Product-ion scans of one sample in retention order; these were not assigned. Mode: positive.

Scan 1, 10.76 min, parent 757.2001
strong (>30%): 216.922 226.952
medium (5-30%): 90.978 129.989 158.964 175.131 186.127 218.919 265.964 284.911 313.208 351.227 352.889 362.928 380.245 389.249 409.260 420.886 430.914 438.293 467.319 496.332

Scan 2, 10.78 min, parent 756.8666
strong (>30%): 226.953
medium (5-30%): 90.978 117.090 129.989 158.964 197.975 216.923 265.965 294.939 352.899 362.925 380.246 409.266 438.288 467.308 467.811 496.328 496.835 525.360 525.854 554.870 754.508

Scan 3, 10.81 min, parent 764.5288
strong (>30%): 764.529
medium (5-30%): 226.951
weak (<5%): 90.977 129.985 158.965 186.126 216.922 218.921 265.964 352.896 354.896 362.925 409.269 420.883 422.885 438.289 467.308 496.337 525.356 525.849 554.377 737.504

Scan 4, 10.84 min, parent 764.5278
strong (>30%): 764.527
medium (5-30%): 226.952
weak (<5%): 90.978 117.091 158.964 175.134 216.923 218.919 273.188 294.939 352.898 362.930 409.269 430.916 438.288 447.293 467.311 467.809 496.329 505.336 554.876 679.455

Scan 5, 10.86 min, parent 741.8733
strong (>30%): 226.952 265.963
medium (5-30%): 90.977 129.988 158.963 197.975 200.953 216.925 266.967 294.935 362.923 401.934 469.921
weak (<5%): 336.931

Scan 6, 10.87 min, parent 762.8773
strong (>30%): 216.923 226.952
medium (5-30%): 90.976 129.989 158.964 218.919 265.962 352.900 362.931 380.248 380.751 389.245 409.268 420.886 430.914 438.292 467.309 467.813 496.332 496.834 554.373 554.874

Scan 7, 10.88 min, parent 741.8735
strong (>30%): 226.951 265.963
medium (5-30%): 90.979 129.987 158.965 197.977 200.953 216.923 266.969 294.942 362.924 401.934 430.911
weak (<5%): 270.978 333.950 336.934

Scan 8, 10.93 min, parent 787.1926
strong (>30%): 764.195 764.529 764.861 765.197
medium (5-30%): 158.965 226.951 265.964 362.927 430.915 765.532 765.870 783.538 783.871
weak (<5%): 766.192

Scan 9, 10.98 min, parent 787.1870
strong (>30%): 226.952 764.193 764.529 764.863 765.198
medium (5-30%): 158.964 243.943 265.962 765.522 765.862 783.543 783.881
weak (<5%): 90.977 294.939 362.925 379.919 420.886 430.910 784.202 784.558

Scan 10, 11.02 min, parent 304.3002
strong (>30%): 304.302
medium (5-30%): 80.049

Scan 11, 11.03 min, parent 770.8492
strong (>30%): 226.952
medium (5-30%): 158.964 265.963 294.940 362.928 430.912
weak (<5%): 90.977 227.955 498.910

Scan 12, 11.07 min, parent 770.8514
strong (>30%): 226.952
medium (5-30%): 158.964 227.955 265.962 294.938 362.927 430.915
weak (<5%): 90.977

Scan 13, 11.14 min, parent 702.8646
strong (>30%): 226.952
medium (5-30%): 90.977 158.965 294.940 362.929 430.913
weak (<5%): 227.954

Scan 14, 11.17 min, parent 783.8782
strong (>30%): 226.952 764.193 764.532 764.860 783.874
medium (5-30%): 90.977 129.988 158.964 243.947 265.963 362.924 430.912 765.193 765.533
weak (<5%): 197.976 200.951 216.923 242.927 304.977 401.936 447.910 765.860

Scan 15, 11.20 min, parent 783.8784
strong (>30%): 226.952 764.195 764.532 764.863 783.877
medium (5-30%): 90.977 129.988 158.966 265.962 362.925 430.913 765.198 765.527
weak (<5%): 197.976 200.954 216.921 242.924 243.942 304.974 379.919 420.882 765.877

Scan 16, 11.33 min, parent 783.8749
strong (>30%): 783.876
medium (5-30%): 226.952 265.961 764.191
weak (<5%): 90.977 129.988 158.966 242.923 243.944 304.973 362.924 430.925 447.903 467.802 764.524 764.853 765.196

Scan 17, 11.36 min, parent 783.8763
strong (>30%): 783.874
medium (5-30%): 226.951 265.963
weak (<5%): 129.991 158.965 197.971 200.955 216.923 243.938 304.974 352.893 362.929 379.914 430.909 438.294 764.195 764.529 764.852 765.196

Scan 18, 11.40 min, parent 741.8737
strong (>30%): 158.965 226.952 265.964
medium (5-30%): 90.976 129.986 197.976 200.954 265.931 294.945 333.949 362.927 401.942 430.910
weak (<5%): 227.954 304.972 402.955 469.924

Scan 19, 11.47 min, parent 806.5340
strong (>30%): 226.953 265.964 783.542 783.879 784.213
medium (5-30%): 129.988 158.964 197.976 227.953 294.938 362.928 401.938 430.915 469.927 498.899 784.543 784.882 785.215
weak (<5%): 90.976 333.948 785.543

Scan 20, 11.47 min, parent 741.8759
strong (>30%): 226.952 265.964
medium (5-30%): 90.976 129.989 158.966 197.973 266.967 333.953 362.925 401.940 430.918 469.930
weak (<5%): 200.950 227.956 294.939 447.905

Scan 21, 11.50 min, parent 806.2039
strong (>30%): 226.952 265.963 783.539 783.878 784.214
medium (5-30%): 90.976 129.988 158.965 294.938 362.927 401.938 430.913 784.544 784.876
weak (<5%): 197.974 227.954 333.946 469.928 498.904 783.792 785.205 802.885

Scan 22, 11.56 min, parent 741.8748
strong (>30%): 226.952 265.963
medium (5-30%): 90.976 129.988 158.965 197.976 200.953 266.968 294.945 362.929 401.937 430.915 469.924
weak (<5%): 227.954 243.940 333.955 402.941

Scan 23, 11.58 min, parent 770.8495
strong (>30%): 226.952
medium (5-30%): 158.965 265.962 294.941 362.927 430.917
weak (<5%): 227.958

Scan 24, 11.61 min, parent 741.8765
strong (>30%): 158.964 226.952 265.963
medium (5-30%): 90.978 129.989 197.975 200.957 216.921 266.966 294.940 333.954 362.928 401.936 430.917 469.926

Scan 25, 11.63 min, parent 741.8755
strong (>30%): 226.952 265.964
medium (5-30%): 90.975 129.988 158.965 197.976 200.954 266.968 304.982 333.950 336.929 362.927 401.941 430.918 469.930
weak (<5%): 227.956 447.908

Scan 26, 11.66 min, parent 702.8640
strong (>30%): 226.952
medium (5-30%): 90.977 158.965 294.939 362.928
weak (<5%): 227.955 265.961 430.911

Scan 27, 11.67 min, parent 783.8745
strong (>30%): 783.876
medium (5-30%): 226.952
weak (<5%): 90.976 129.987 158.965 200.953 216.924 243.941 265.964 266.964 294.938 304.973 362.927 379.917 380.254 401.938 420.882 430.917 438.284 467.310 467.809 496.327

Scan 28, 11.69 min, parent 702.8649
strong (>30%): 226.952
medium (5-30%): 90.976 158.965 294.941 362.926 430.916
weak (<5%): 227.956 265.963

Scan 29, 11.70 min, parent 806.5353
strong (>30%): 226.952 265.963 783.542 783.877 784.210 784.547
medium (5-30%): 90.975 129.988 158.965 227.956 294.938 362.928 401.935 430.913 784.878 785.214 802.883 803.217 803.550
weak (<5%): 197.975 469.932 783.792

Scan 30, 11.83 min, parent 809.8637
strong (>30%): 226.953 265.963 783.546 783.876 784.214 784.545
medium (5-30%): 90.978 129.988 158.963 197.976 266.971 294.942 362.925 401.937 430.915 469.929 784.880
weak (<5%): 200.951 243.946 431.920 537.906 785.221

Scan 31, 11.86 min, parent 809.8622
strong (>30%): 226.952 265.963 783.875 784.211 784.547
medium (5-30%): 129.986 158.964 197.975 294.940 333.949 362.928 401.940 430.914 469.931 537.916 783.547 784.879
weak (<5%): 90.977 227.955 266.967 304.970 785.224

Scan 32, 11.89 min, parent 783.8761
strong (>30%): 783.877
medium (5-30%): 226.952 265.964
weak (<5%): 129.988 135.003 158.966 197.976 200.952 243.943 266.968 294.941 304.972 311.925 362.927 379.915 380.249 401.941 430.916 447.906

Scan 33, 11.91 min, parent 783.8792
strong (>30%): 783.876
medium (5-30%): 129.988 158.966 226.952 243.942 265.962
weak (<5%): 159.969 239.959 242.923 266.962 304.973 362.928 401.931 420.886 430.916 440.953 496.333

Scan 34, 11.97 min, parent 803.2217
strong (>30%): 226.953 803.224
medium (5-30%): 90.978 129.988 158.965 265.962 362.926 430.914 498.894 566.891 783.543 783.881 784.205
weak (<5%): 216.924 226.911 255.933 294.942 352.903 401.934 634.874 784.536

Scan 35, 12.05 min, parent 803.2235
strong (>30%): 226.953 803.221
medium (5-30%): 90.975 158.965 265.963 362.928 430.914 783.877 784.211
weak (<5%): 129.990 216.922 227.960 255.936 294.938 352.900 488.882 498.896 566.897 783.538 784.554

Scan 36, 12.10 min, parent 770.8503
strong (>30%): 226.952
medium (5-30%): 90.978 158.964 294.940 362.928 430.914
weak (<5%): 227.954

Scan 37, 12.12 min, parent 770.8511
strong (>30%): 226.952
medium (5-30%): 158.965 227.954 294.940 362.927 430.913
weak (<5%): 90.978 498.902

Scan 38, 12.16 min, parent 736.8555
strong (>30%): 226.952
medium (5-30%): 90.976 158.964 243.941 294.940 362.928 430.915
weak (<5%): 265.964 379.918 498.903 566.889 634.878

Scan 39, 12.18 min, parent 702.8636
strong (>30%): 226.952
medium (5-30%): 90.977 158.965 294.940 362.927 430.915
weak (<5%): 227.956

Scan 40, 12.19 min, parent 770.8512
strong (>30%): 226.952
medium (5-30%): 158.964 294.941 362.927 430.913
weak (<5%): 90.977 227.956

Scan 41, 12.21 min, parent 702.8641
strong (>30%): 226.952
medium (5-30%): 90.977 158.964 294.940 362.927 430.913
weak (<5%): 227.954

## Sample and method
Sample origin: Mus musculus
Instrument: impact
Preparation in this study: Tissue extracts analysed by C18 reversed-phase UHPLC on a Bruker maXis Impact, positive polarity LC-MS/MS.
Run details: treatment: GBS colonization; method: C18 RP-UHPLC positive maXis Impact; material: vagina
Keywords: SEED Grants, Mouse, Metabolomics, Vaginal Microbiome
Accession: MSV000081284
